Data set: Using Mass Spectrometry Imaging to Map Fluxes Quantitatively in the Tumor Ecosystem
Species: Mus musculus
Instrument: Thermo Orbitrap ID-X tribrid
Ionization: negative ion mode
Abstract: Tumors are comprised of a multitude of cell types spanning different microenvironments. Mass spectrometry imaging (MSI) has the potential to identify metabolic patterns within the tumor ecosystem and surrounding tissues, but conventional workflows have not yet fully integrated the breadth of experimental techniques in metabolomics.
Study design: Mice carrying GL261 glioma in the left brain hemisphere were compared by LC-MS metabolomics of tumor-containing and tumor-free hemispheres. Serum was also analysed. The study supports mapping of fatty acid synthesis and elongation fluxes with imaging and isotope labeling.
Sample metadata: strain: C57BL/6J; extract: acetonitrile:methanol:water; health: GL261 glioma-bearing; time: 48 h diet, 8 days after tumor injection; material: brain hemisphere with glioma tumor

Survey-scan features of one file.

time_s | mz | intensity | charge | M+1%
209 | 130.023 | 2.3e3 | - | -
209 | 525.666 | 2.1e3 | - | -
209 | 239.077 | 1.9e3 | - | -
211 | 193.072 | 1.9e4 | 1 | 7
211 | 96.985 | 4.9e3 | - | -
211 | 135.066 | 4.7e3 | - | -
211 | 93.019 | 3.9e3 | - | -
211 | 161.045 | 3.6e3 | - | -
211 | 361.038 | 1.7e3 | - | -
211 | 93.973 | 1.7e3 | - | -
211 | 197.958 | 1.6e3 | - | -
213 | 75.962 | 1.9e4 | - | -
213 | 254.698 | 1.4e4 | 3 | 24
213 | 722.686 | 8.7e3 | 3 | 90
213 | 147.045 | 7.8e3 | 1 | 16
213 | 198.954 | 7.1e3 | - | -
213 | 474.844 | 5.0e3 | 1 | 48
213 | 83.014 | 3.8e3 | - | -
213 | 130.087 | 2.9e3 | - | -
213 | 80.965 | 2.4e3 | - | -
213 | 192.034 | 2.3e3 | - | -
213 | 522.738 | 1.7e3 | - | -
213 | 253.093 | 1.6e3 | - | -
213 | 296.100 | 1.6e3 | - | -
213 | 473.847 | 1.5e3 | - | -
215 | 185.022 | 9.4e3 | - | -
215 | 78.967 | 7.2e3 | - | -
215 | 87.009 | 6.9e3 | - | -
215 | 71.014 | 6.5e3 | - | -
215 | 130.931 | 5.8e3 | - | -
215 | 731.699 | 4.4e3 | - | -
215 | 123.902 | 3.8e3 | - | -
215 | 311.169 | 3.6e3 | - | -
215 | 732.030 | 2.8e3 | - | -
215 | 219.051 | 2.7e3 | - | -
215 | 129.056 | 2.6e3 | - | -
215 | 174.955 | 2.3e3 | - | -
215 | 344.537 | 1.9e3 | - | -
215 | 515.176 | 1.7e3 | - | -
217 | 96.970 | 3.7e3 | - | -
217 | 91.040 | 2.9e3 | - | -
217 | 156.944 | 2.6e3 | - | -
217 | 138.020 | 2.3e3 | - | -
217 | 283.069 | 2.0e3 | - | -
217 | 732.367 | 1.8e3 | - | -
217 | 109.041 | 1.8e3 | - | -
219 | 99.009 | 1.9e4 | 1 | 6
219 | 173.009 | 9.2e3 | - | -
219 | 501.667 | 3.9e3 | 2 | 52
219 | 155.046 | 3.5e3 | - | -
219 | 131.035 | 2.5e3 | - | -
219 | 330.997 | 1.9e3 | - | -
219 | 95.025 | 1.6e3 | - | -
221 | 101.024 | 2.5e4 | 1 | 5
221 | 338.037 | 6.3e3 | - | -
221 | 92.022 | 6.0e3 | - | -
221 | 170.997 | 4.0e3 | - | -
221 | 315.023 | 3.7e3 | 2 | 25
221 | 501.665 | 3.6e3 | - | -
221 | 203.067 | 3.5e3 | - | -
221 | 178.051 | 3.3e3 | - | -
221 | 514.675 | 2.6e3 | - | -
221 | 254.010 | 1.8e3 | - | -
221 | 521.734 | 1.7e3 | - | -
221 | 709.686 | 1.7e3 | - | -
223 | 236.005 | 1.8e4 | - | -
223 | 235.954 | 1.1e4 | - | -
223 | 722.354 | 9.2e3 | 3 | 84
223 | 95.979 | 6.4e3 | - | -
223 | 254.012 | 6.3e3 | - | -
223 | 154.945 | 4.9e3 | - | -
223 | 105.019 | 4.9e3 | - | -
223 | 522.238 | 4.7e3 | 2 | 64
223 | 101.023 | 4.1e3 | - | -
223 | 515.682 | 3.8e3 | - | -
223 | 396.865 | 3.4e3 | 1 | 33
223 | 176.929 | 2.0e3 | - | -
223 | 475.843 | 1.8e3 | - | -
223 | 356.099 | 1.6e3 | - | -
223 | 313.931 | 1.6e3 | - | -
225 | 96.977 | 2.5e4 | - | -
225 | 336.898 | 1.6e4 | 1 | 18
225 | 272.883 | 1.2e4 | - | -
225 | 157.123 | 1.1e4 | - | -
225 | 293.176 | 1.1e4 | - | -
225 | 237.125 | 9.1e3 | - | -
225 | 152.996 | 8.1e3 | - | -
225 | 140.986 | 6.8e3 | - | -
225 | 130.931 | 6.6e3 | - | -
225 | 194.940 | 4.9e3 | - | -
225 | 335.902 | 4.8e3 | - | -
225 | 414.876 | 4.6e3 | - | -
225 | 372.971 | 4.4e3 | - | -
225 | 155.947 | 4.0e3 | - | -
225 | 173.957 | 3.9e3 | - | -
225 | 102.020 | 3.8e3 | - | -
225 | 100.986 | 3.6e3 | - | -
225 | 482.255 | 3.4e3 | 2 | 57
225 | 310.902 | 3.4e3 | - | -
225 | 292.892 | 3.2e3 | - | -
225 | 253.032 | 3.0e3 | - | -
225 | 156.944 | 2.7e3 | - | -
225 | 275.936 | 2.7e3 | - | -
225 | 142.998 | 2.6e3 | - | -
225 | 383.047 | 2.2e3 | - | -
225 | 415.875 | 2.1e3 | - | -
225 | 350.860 | 2.0e3 | - | -
225 | 546.937 | 1.8e3 | - | -
225 | 159.030 | 1.8e3 | - | -
226 | 145.014 | 2.6e4 | 1 | 4
226 | 226.084 | 9.1e3 | - | -
226 | 276.932 | 8.9e3 | - | -
226 | 195.906 | 7.1e3 | - | -
226 | 87.009 | 6.7e3 | - | -
226 | 92.022 | 6.4e3 | - | -
226 | 155.046 | 4.9e3 | - | -
226 | 130.087 | 4.8e3 | - | -
226 | 117.929 | 4.7e3 | - | -
226 | 169.098 | 3.9e3 | - | -
226 | 93.019 | 3.8e3 | - | -
226 | 132.929 | 2.9e3 | - | -
226 | 87.004 | 2.8e3 | - | -
226 | 286.971 | 2.7e3 | - | -
226 | 115.040 | 2.5e3 | - | -
226 | 191.056 | 2.5e3 | - | -
226 | 508.223 | 2.5e3 | - | -
226 | 273.883 | 2.3e3 | - | -
226 | 192.911 | 2.3e3 | - | -
226 | 93.973 | 2.2e3 | - | -
226 | 197.958 | 1.9e3 | - | -
226 | 277.932 | 1.6e3 | - | -
228 | 152.996 | 2.8e4 | - | -
228 | 123.902 | 7.5e3 | - | -
228 | 78.958 | 4.0e3 | - | -
228 | 99.020 | 2.9e3 | - | -
228 | 110.036 | 2.7e3 | - | -
230 | 155.002 | 6.6e3 | - | -
230 | 88.040 | 5.6e3 | - | -
230 | 148.040 | 3.2e3 | - | -
230 | 233.030 | 2.2e3 | - | -
230 | 155.947 | 2.2e3 | - | -
230 | 625.040 | 1.6e3 | 2 | 82
232 | 78.959 | 3.2e4 | - | -
232 | 178.072 | 1.2e4 | - | -
232 | 134.894 | 1.1e4 | - | -
232 | 99.926 | 9.4e3 | - | -
232 | 116.072 | 4.3e3 | - | -
232 | 78.743 | 3.6e3 | - | -
232 | 632.173 | 2.7e3 | - | -
232 | 326.961 | 1.7e3 | - | -
234 | 130.087 | 3.0e4 | - | -
234 | 105.019 | 2.8e4 | - | -
234 | 717.693 | 1.0e4 | 3 | 120
234 | 303.060 | 3.5e3 | - | -
234 | 710.018 | 3.4e3 | - | -
234 | 345.023 | 2.7e3 | - | -
234 | 624.789 | 2.7e3 | - | -
234 | 78.706 | 2.4e3 | - | -
234 | 717.022 | 2.2e3 | - | -
234 | 78.743 | 2.2e3 | - | -
234 | 78.781 | 2.2e3 | - | -
234 | 239.140 | 1.9e3 | - | -
234 | 713.682 | 1.8e3 | - | -
234 | 78.780 | 1.8e3 | - | -
236 | 707.678 | 4.9e3 | 3 | 105
236 | 135.895 | 4.2e3 | - | -
236 | 722.356 | 3.3e3 | - | -
236 | 78.706 | 3.3e3 | - | -
236 | 132.929 | 2.2e3 | - | -
236 | 305.029 | 1.9e3 | - | -
236 | 250.952 | 1.7e3 | - | -
236 | 100.926 | 1.6e3 | - | -
236 | 221.155 | 1.6e3 | - | -
238 | 108.020 | 3.0e4 | 1 | 4
238 | 152.023 | 7.5e3 | - | -
238 | 102.056 | 4.0e3 | - | -
240 | 214.022 | 1.3e4 | - | -
240 | 96.970 | 1.1e4 | - | -
240 | 342.567 | 8.5e3 | - | -
240 | 686.144 | 5.6e3 | 1 | 22
240 | 632.048 | 2.4e3 | - | -
240 | 117.056 | 2.1e3 | - | -
240 | 126.031 | 1.9e3 | - | -
240 | 625.290 | 1.8e3 | - | -
241 | 135.030 | 1.8e4 | - | -
241 | 158.119 | 1.3e4 | - | -
241 | 135.029 | 6.4e3 | - | -
241 | 125.900 | 6.3e3 | - | -
241 | 187.003 | 5.7e3 | - | -
241 | 686.138 | 4.6e3 | 1 | 26
241 | 144.103 | 2.7e3 | - | -
243 | 116.072 | 1.4e4 | 1 | 9
243 | 98.967 | 7.2e3 | - | -
243 | 162.077 | 5.0e3 | - | -
243 | 154.045 | 3.1e3 | - | -
243 | 718.699 | 2.6e3 | - | -
243 | 281.089 | 1.6e3 | - | -
245 | 267.064 | 1.5e4 | - | -
245 | 92.025 | 1.1e4 | - | -
245 | 152.048 | 8.3e3 | - | -
